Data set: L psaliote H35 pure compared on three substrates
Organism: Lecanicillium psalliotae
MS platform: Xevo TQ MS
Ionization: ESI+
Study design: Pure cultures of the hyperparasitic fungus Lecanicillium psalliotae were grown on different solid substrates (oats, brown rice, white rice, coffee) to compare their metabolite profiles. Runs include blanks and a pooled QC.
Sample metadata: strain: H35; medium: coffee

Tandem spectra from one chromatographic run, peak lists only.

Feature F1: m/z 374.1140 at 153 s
374.115:100 356.155:64 356.111:43 358.119:38 355.138:35 358.165:33 183.061:28 177.055:27 313.124:22 359.116:20 214.113:20 314.101:17 328.127:15 357.118:15 315.144:14 199.076:14 357.185:13 327.138:13 316.115:13 329.144:12 357.136:12 344.108:12

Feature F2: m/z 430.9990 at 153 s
390.003:100 391.011:28 391.104:20 412.135:13 414.152:12 275.970:12 392.011:10 408.013:10 414.116:8 413.135:7 415.097:6 412.105:6 216.959:5 413.171:5 392.107:5 233.957:5 260.089:5 385.135:5 325.988:5 217.963:5 416.139:5 258.112:4

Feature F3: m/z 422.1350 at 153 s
422.136:100 406.142:98 390.226:75 407.168:62 405.106:30 407.094:29 404.170:26 404.139:26 361.149:25 404.116:24 407.117:23 405.143:23 391.226:22 403.151:19 383.000:18 323.113:17 378.153:17 365.147:16 377.133:16 247.008:16 375.125:16 403.196:15

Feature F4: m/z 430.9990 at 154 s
390.001:100 391.099:28 391.004:26 275.972:24 415.142:19 412.138:16 392.106:14 387.125:12 217.965:12 413.147:11 370.125:11 414.157:11 414.121:11 233.964:10 414.172:10 416.165:9 215.946:9 416.140:9 416.116:9 416.186:7 235.971:7 391.035:7

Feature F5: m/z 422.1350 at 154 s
422.138:100 406.147:47 390.230:45 405.173:37 407.161:36 177.056:22 405.142:22 406.122:20 404.148:20 404.107:20 391.230:19 405.114:18 405.074:17 388.108:16 377.138:16 312.094:15 403.162:15 379.163:15 102.089:15 406.186:15 404.172:15 385.138:14

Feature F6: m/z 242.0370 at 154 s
209.070:100 226.084:98 214.088:64 160.077:57 199.085:56 202.084:55 215.077:40 228.069:33 223.091:31 200.083:29 225.099:28 225.077:28 216.100:28 198.094:25 212.069:23 213.102:21 223.075:20 203.071:20 198.081:18 210.074:18 229.073:17 202.095:17

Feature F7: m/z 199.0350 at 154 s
172.076:100 158.060:92 174.089:54 171.093:33 173.060:31 183.059:30 160.075:28 122.062:27 146.060:26 159.060:25 156.082:25 170.086:24 173.074:23 157.082:22 154.073:21 144.085:21 187.062:19 181.080:19 117.062:18 169.077:18 174.055:18

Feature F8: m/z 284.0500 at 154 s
268.094:100 267.114:61 195.091:58 266.077:50 265.049:47 241.081:38 256.096:37 266.117:36 240.103:33 242.121:33 244.101:33 269.097:32 269.135:32 258.108:30 226.083:29 268.058:29 242.087:26 270.119:25 284.046:25 267.082:25 172.078:23 268.120:23

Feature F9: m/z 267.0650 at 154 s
267.068:100 240.103:43 159.093:42 249.097:42 223.072:38 251.086:31 252.103:31 251.068:31 223.089:29 226.087:25 239.078:20 253.108:20 255.105:18 242.111:18 249.057:18 210.094:17 224.067:17 253.066:16 248.085:16 254.103:16 187.953:16 241.060:16

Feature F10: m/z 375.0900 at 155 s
163.040:100 183.063:73 360.133:68 358.127:67 359.132:55 356.150:47 314.140:46 360.155:44 359.172:40 357.105:39 375.090:37 356.112:37 145.031:36 332.137:36 358.169:33 341.149:33 296.117:32 330.124:31 331.125:31 360.119:29 329.129:29 357.149:28

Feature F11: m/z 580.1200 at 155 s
177.055:100 145.030:62 425.038:23 405.029:11 426.034:8 423.032:7 146.035:7 117.033:6 178.057:6 117.042:4 427.036:4 407.036:4 423.050:4 563.198:4 361.011:4 424.048:4 342.097:4 388.009:3

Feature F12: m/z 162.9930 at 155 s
135.045:100 145.028:72 117.033:71 122.058:42 89.038:40 147.071:32 146.062:30 134.061:22 146.031:17 134.035:16 108.048:16 148.080:15 136.047:14 134.086:14 118.035:13 136.079:12 122.085:12 117.073:12 149.042:11 77.037:11 119.044:11 144.044:11

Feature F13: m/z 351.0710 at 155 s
177.056:100 336.130:50 332.148:44 334.108:41 145.025:35 335.145:27 310.107:22 308.122:22 334.137:22 191.074:17 307.084:16 336.107:16 308.096:15 333.139:14 294.097:14 326.126:14 322.115:14 205.051:13 304.063:13 178.056:12 290.088:12 235.107:11

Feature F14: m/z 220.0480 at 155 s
204.026:100 192.098:100 204.101:75 206.067:70 141.011:70 205.108:65 182.060:63 202.051:63 177.086:61 203.120:60 176.068:55 178.086:55 205.068:52 163.044:52 203.074:50 204.074:49 180.101:48 149.078:46 192.070:45 138.056:45 159.017:44 182.090:44

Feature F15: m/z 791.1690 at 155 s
177.054:100 145.031:54 425.035:31 405.029:31 423.042:20 423.023:19 424.037:19 426.032:18 581.078:18 317.013:16 599.083:14 347.992:12 387.021:12 318.995:12 178.062:11 634.000:10 396.042:9 441.033:9 393.007:9 398.046:8 376.013:7 318.027:7

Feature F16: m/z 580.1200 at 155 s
177.055:100 145.029:55 425.031:27 423.036:16 178.060:16 117.033:15 405.027:14 424.038:8 427.032:7 387.017:5 564.176:4 426.030:4 426.046:3

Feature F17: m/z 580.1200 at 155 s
177.054:100 145.029:69 425.033:27 423.036:16 405.025:12 117.034:11 178.056:9 427.037:7 146.032:7 426.037:5 407.024:4 345.007:4 149.061:4

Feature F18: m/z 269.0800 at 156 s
269.084:100 252.066:49 254.105:46 254.080:33 255.109:12 253.097:11 255.086:10 242.081:10 253.071:10 226.087:9 252.103:8 159.091:7 227.092:6 241.093:6 244.104:6 251.067:5 230.083:5 243.099:5 228.099:5 223.076:4 229.096:4

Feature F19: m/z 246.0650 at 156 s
230.081:100 228.102:82 231.080:49 202.087:37 227.090:37 204.102:37 203.087:35 228.065:33 204.064:32 202.125:28 218.118:26 232.097:23 200.107:22 200.069:22 231.110:20 205.059:19 188.071:18 201.107:17 174.091:17 160.072:17 230.115:17 218.082:16

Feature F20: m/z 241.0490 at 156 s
226.084:100 209.070:70 160.077:57 199.087:27 216.065:22 224.071:18 227.083:16 184.075:15 216.099:14 202.084:14 200.075:14 210.075:13 215.057:13 201.067:13 226.051:10 214.089:10 197.105:9 213.055:9 196.075:8 197.074:8 214.120:8 229.073:8

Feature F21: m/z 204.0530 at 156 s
186.054:100 188.071:85 162.087:78 178.084:76 164.064:69 190.086:57 189.070:53 176.105:49 160.072:48 158.058:45 161.085:45 131.051:40 187.040:38 176.069:38 162.058:36 175.094:35 164.107:32 130.062:32 177.054:31 178.124:31 148.077:31 188.107:31

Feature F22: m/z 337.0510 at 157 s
163.038:100 297.076:44 135.045:16 145.028:16 164.042:15 320.121:12 322.100:12 322.118:12 294.112:8 298.073:8 318.131:7 321.123:7 295.104:7 117.036:6 151.037:6 321.090:6 319.088:6 200.065:6 142.053:5 318.108:5 321.146:4 320.154:4

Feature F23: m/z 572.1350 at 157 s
177.055:100 145.027:53 407.062:28 572.142:16 117.037:13 554.163:11 135.053:9 556.220:9 425.069:9 563.121:9 331.094:8 556.179:8 398.038:8 439.147:8 527.111:7 408.063:7 525.140:6 555.208:6 345.070:6 534.093:6 389.052:6 359.058:6

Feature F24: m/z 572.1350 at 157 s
177.054:100 145.027:44 178.059:26 407.063:16 425.082:15 453.140:15 532.141:14 557.139:13 163.040:10 310.111:10 469.106:10 553.128:10 537.153:10 557.206:9 380.109:9 554.170:9 203.070:9 185.031:8 572.136:8 553.182:8 428.020:8 176.069:8

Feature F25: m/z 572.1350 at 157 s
177.056:100 572.140:49 145.030:41 407.060:29 557.163:26 555.206:20 163.035:18 554.241:16 117.029:16 536.164:15 556.201:15 345.015:15 332.227:15 279.986:15 553.146:14 379.106:14 122.059:14 398.157:13 528.214:13 380.079:12 235.096:12 378.165:11

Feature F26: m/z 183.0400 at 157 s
117.035:100 145.031:98 156.087:50 157.078:50 158.060:47 156.076:45 142.067:41 155.036:38 155.058:38 166.056:34 168.071:32

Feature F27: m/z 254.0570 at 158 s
215.081:100 226.089:96 239.121:67 239.077:53 228.067:51 236.091:49 238.081:42 213.073:41 227.076:40 229.086:39 225.098:38 228.101:35 238.052:31 195.091:30 213.096:28 194.076:27 240.070:27 134.060:26 241.075:26 207.091:25 212.104:24 237.058:23

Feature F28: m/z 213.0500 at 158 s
213.051:100 195.091:34 188.070:31 198.061:31 187.088:29 186.088:26 184.081:25 195.072:25 198.092:23 197.059:23 146.060:21 188.105:20 185.088:19 174.091:18 157.064:17 202.071:17 196.073:16 197.080:15 187.045:15 174.053:15 199.063:14 172.081:13

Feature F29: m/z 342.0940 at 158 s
324.124:100 326.133:64 325.122:42 326.098:42 323.110:35 327.139:34 300.121:28 298.107:27 284.091:26 282.113:23 324.092:21 299.136:20 323.137:20 296.124:18 281.076:15 299.102:14 285.079:14 310.113:13 328.123:13 283.103:13 324.164:13 268.101:13

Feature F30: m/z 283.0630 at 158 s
268.096:100 283.059:96 240.101:51 265.095:45 239.083:35 266.082:31 258.114:29 268.058:26 242.076:26 226.091:25 253.092:24 212.073:24 267.087:24 200.963:23 269.094:21 269.127:21 242.123:20 265.051:20 240.064:20 254.116:20 257.071:19 243.116:18

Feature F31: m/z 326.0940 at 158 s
246.968:100 287.994:68 310.107:23 264.979:23 308.127:13 309.128:10 308.092:10 285.102:9 282.119:9 247.968:9 312.124:9 280.096:8 244.972:8 284.126:8 309.092:7 245.972:7 311.097:7 310.139:6 286.993:6 267.118:5 288.994:5 311.124:5

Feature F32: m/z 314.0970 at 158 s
296.130:100 298.106:92 297.122:83 296.096:78 256.096:76 299.107:75 284.094:71 270.108:50 298.070:49 300.122:49 254.084:47 274.988:46 297.089:46 298.092:44 296.083:41 244.103:41 271.116:39 268.094:38 298.147:38 286.107:37 272.090:36 272.120:34

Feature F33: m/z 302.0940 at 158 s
288.121:100 286.110:52 284.128:47 284.088:42 256.094:33 258.109:33 274.100:27 242.081:25 285.087:23 285.130:23 259.109:22 272.092:21 286.142:21 260.129:19 284.105:18 263.977:18 245.097:17 243.085:16 287.104:16 242.119:15 272.128:14 230.119:14

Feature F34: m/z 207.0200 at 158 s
178.087:100 161.061:25 179.090:21 188.069:17 181.082:15 189.051:14 165.067:13 189.074:12 190.081:11 181.051:11 160.076:11 190.054:11 154.071:10 179.076:10 191.038:10 182.058:9 147.046:9 189.063:9 191.062:8 180.075:8 165.052:8 163.063:8

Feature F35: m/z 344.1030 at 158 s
328.113:100 326.137:98 326.105:89 330.133:56 327.137:44 328.153:39 316.118:35 327.118:34 298.104:34 302.107:31 300.118:28 325.125:28 299.144:26 299.108:25 298.146:25 282.118:23 270.117:22 326.178:22 284.096:21 312.087:20 325.149:20 284.115:20

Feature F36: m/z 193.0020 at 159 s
138.066:100 147.044:15

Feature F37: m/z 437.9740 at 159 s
420.103:100 422.121:94 420.156:89 423.139:83 421.128:70 380.113:64 419.167:63 258.076:63 422.171:55 423.163:50 421.191:49 421.091:48 244.095:47 397.043:45 377.149:44 420.126:43 399.038:41 406.135:40 378.114:39 422.147:38 406.165:37 364.104:36

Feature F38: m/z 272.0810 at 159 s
254.082:100 229.099:81 255.115:70 256.093:60 253.096:59 243.109:55 230.080:53 234.075:52 226.089:41 254.115:35 258.113:34 212.068:34 215.078:33 257.098:33 256.116:33 230.118:33 256.062:32 214.083:30 243.079:29 228.101:28 245.099:25 148.079:25

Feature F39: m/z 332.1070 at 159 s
332.106:100 314.102:54 305.151:42 248.970:41 316.121:39 314.139:36 315.136:28 250.963:22 313.124:17 317.112:14 274.109:13 289.997:12 315.103:11 316.159:10 300.122:10 249.971:10 275.104:10 289.116:10 247.974:9 288.124:9 251.968:9 287.113:8

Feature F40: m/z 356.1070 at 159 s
356.111:100 340.117:22 338.099:14 339.135:10 338.142:9 312.125:8 342.133:8 337.145:7 341.105:7 298.043:7 339.108:7 337.119:6 340.160:6 340.141:5 341.153:5 144.099:4 310.105:4 339.169:4 328.123:4 298.099:4 230.999:4 341.132:4

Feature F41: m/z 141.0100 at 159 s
115.054:100 103.052:49 116.052:28 116.065:23 99.012:21 117.069:16 101.040:14 120.045:12 102.038:12 128.045:11 102.050:10 139.054:10

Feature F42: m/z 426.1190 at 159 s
408.137:100 410.166:95 410.124:75 407.180:59 409.122:54 411.164:51 411.120:47 407.122:47 408.179:38 386.048:36 163.038:29 366.145:28 409.176:27 409.146:26 387.063:25 295.080:24 384.140:22 188.070:21 348.133:21 396.163:20 399.139:20 383.167:19

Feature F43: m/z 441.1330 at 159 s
424.142:100 426.150:68 422.167:60 422.126:45 425.129:44 423.163:42 427.141:32 399.157:30 397.134:28 423.110:27 367.134:26 382.154:26 426.120:26 402.126:25 425.168:24 379.163:21 300.079:21 394.117:20 426.181:20 354.131:19 394.163:17 424.233:17

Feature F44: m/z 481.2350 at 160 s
439.005:100 440.007:39 463.249:29 466.143:28 442.039:24 465.175:24 464.182:22 464.159:21 463.115:20 462.189:18 463.166:17 437.130:17 442.128:17 440.041:15 443.052:15 441.044:14 441.124:12 437.173:12 465.043:11 438.002:11 462.145:11 466.201:10

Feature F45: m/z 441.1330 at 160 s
425.171:100 425.135:80 424.174:79 424.146:71 423.153:68 400.137:54 422.152:50 426.167:50 422.187:48 403.128:44 426.193:43 426.121:43 398.116:42 306.100:41 427.147:40 423.203:39 380.107:38 400.085:35 423.129:33 310.101:32 146.058:30 422.117:27

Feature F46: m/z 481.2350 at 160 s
466.157:100 464.174:56 439.013:55 463.151:54 464.126:49 466.188:43 464.151:39 465.168:36 462.149:36 463.250:33 442.083:33 281.092:25 424.093:25 443.032:24 440.019:24 443.109:22 447.155:22 465.104:22 352.117:21 272.096:21 218.117:20 258.040:19

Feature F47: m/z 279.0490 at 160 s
201.046:100 202.052:13

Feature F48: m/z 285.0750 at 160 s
195.092:100 268.095:71 244.098:40 270.112:39 267.111:36 270.080:35 256.096:30 242.120:26 266.081:22 269.128:21 268.136:21 258.117:21 228.106:20 271.110:20 259.059:20 225.101:20 229.090:20 269.092:19 267.069:18 241.091:17 227.073:17 243.115:17

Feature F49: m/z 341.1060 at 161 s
341.104:100 324.124:62 323.142:54 326.101:49 326.138:42 322.107:39 297.039:38 325.125:29 296.136:25 299.056:24 323.107:24 282.074:22 282.108:21 295.062:21 308.091:17 322.154:15 299.110:15 296.088:15 281.132:14 283.113:14 284.098:14 324.080:14

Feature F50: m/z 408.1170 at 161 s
392.150:100 390.142:68 393.160:66 392.112:54 391.131:53 365.118:39 393.103:37 391.168:31 366.136:25 393.138:24 364.115:24 394.123:24 363.152:23 389.144:22 330.102:22 365.153:20 369.086:20 248.149:18 380.107:18 389.164:17 346.117:16 392.178:16

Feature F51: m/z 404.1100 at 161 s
386.167:100 404.106:74 388.134:71 386.122:55 385.171:53 343.130:48 344.121:44 389.147:43 389.174:35 248.151:34 387.127:31 214.106:28 388.179:27 296.093:26 219.074:25 387.156:24 134.058:24 362.169:22 385.108:21 357.136:20 268.091:20 361.134:20

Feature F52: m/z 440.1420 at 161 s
422.169:100 424.145:99 422.137:68 425.169:63 423.174:62 423.150:41 422.113:40 424.104:36 407.138:34 424.170:34 426.127:32 325.119:29 408.147:28 398.147:26 423.076:25 346.127:25 399.117:23 411.150:23 424.218:23 403.135:23 425.137:22 152.058:22

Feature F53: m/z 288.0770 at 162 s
244.096:100 216.104:55 272.123:51 270.076:43 172.076:43 272.091:42 271.103:40 270.110:37 247.062:33 273.123:33 270.124:33 245.102:31 273.091:25 258.077:25 271.128:24 246.117:24 263.134:24 242.083:24 269.098:23 244.142:23 269.077:22 271.060:22

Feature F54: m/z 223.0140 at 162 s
196.077:100 206.079:82 198.088:80 205.013:77 177.054:75 198.056:60 142.908:49 181.071:47 207.085:42 204.065:42 179.034:42 194.092:35 204.106:33 183.071:31 108.043:30 197.091:30 183.036:27 118.065:27 166.085:26 183.932:25 181.085:23 197.061:23

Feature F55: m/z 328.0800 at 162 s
312.123:100 310.112:90 309.128:63 285.125:59 312.080:43 313.150:43 328.083:38 312.106:37 284.129:35 311.135:34 268.093:31 313.118:31 314.140:29 314.100:28 310.155:28 313.094:27 300.123:27 286.105:25 310.135:23 282.114:23 311.168:20 270.101:19

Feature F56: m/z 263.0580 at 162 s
217.097:100 218.117:94 189.101:80 244.096:63 245.096:62 216.102:32 237.057:31 202.088:29 203.084:26 246.108:25 247.068:21 218.096:21 204.081:18 246.124:17 204.099:16 190.108:15 219.115:15 188.072:15 245.070:15 234.114:14 136.061:13 246.077:13

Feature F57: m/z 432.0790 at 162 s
414.154:100 391.095:96 415.133:93 417.136:74 413.140:70 257.092:68 416.176:63 416.119:58 163.043:51 415.150:47 417.176:46 390.146:46 416.158:45 392.107:41 414.196:40 389.115:36 416.139:34 386.093:34 414.125:33 375.132:33 244.094:32 413.168:31

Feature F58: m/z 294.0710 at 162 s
294.075:100 280.079:36 269.080:33 280.094:31 276.118:27 278.106:22 279.111:18 279.065:17 252.104:17 268.097:17 266.059:15 275.140:15 279.151:15 280.110:14 251.077:14 250.055:14 223.075:13 277.073:13 277.107:13 256.094:13 266.107:13 278.072:12

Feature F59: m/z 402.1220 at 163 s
402.120:100 384.145:69 386.131:45 385.145:32 383.161:29 384.097:26 386.163:23 387.132:21 360.134:18 327.132:17 384.181:17 383.112:17 387.193:16 386.105:16 372.151:16 385.175:16 343.131:16 388.131:15 368.110:15 387.156:14 358.167:14 355.145:13

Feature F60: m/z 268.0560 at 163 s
161.060:100 250.085:74 268.057:52 226.085:51 253.104:49 108.046:48 254.112:43 254.096:37 251.086:36 229.104:35 252.068:34 251.119:34 223.081:33 240.104:33 251.137:30 251.106:26 252.102:25 239.088:24 225.104:23 242.081:23 241.099:22 228.106:21
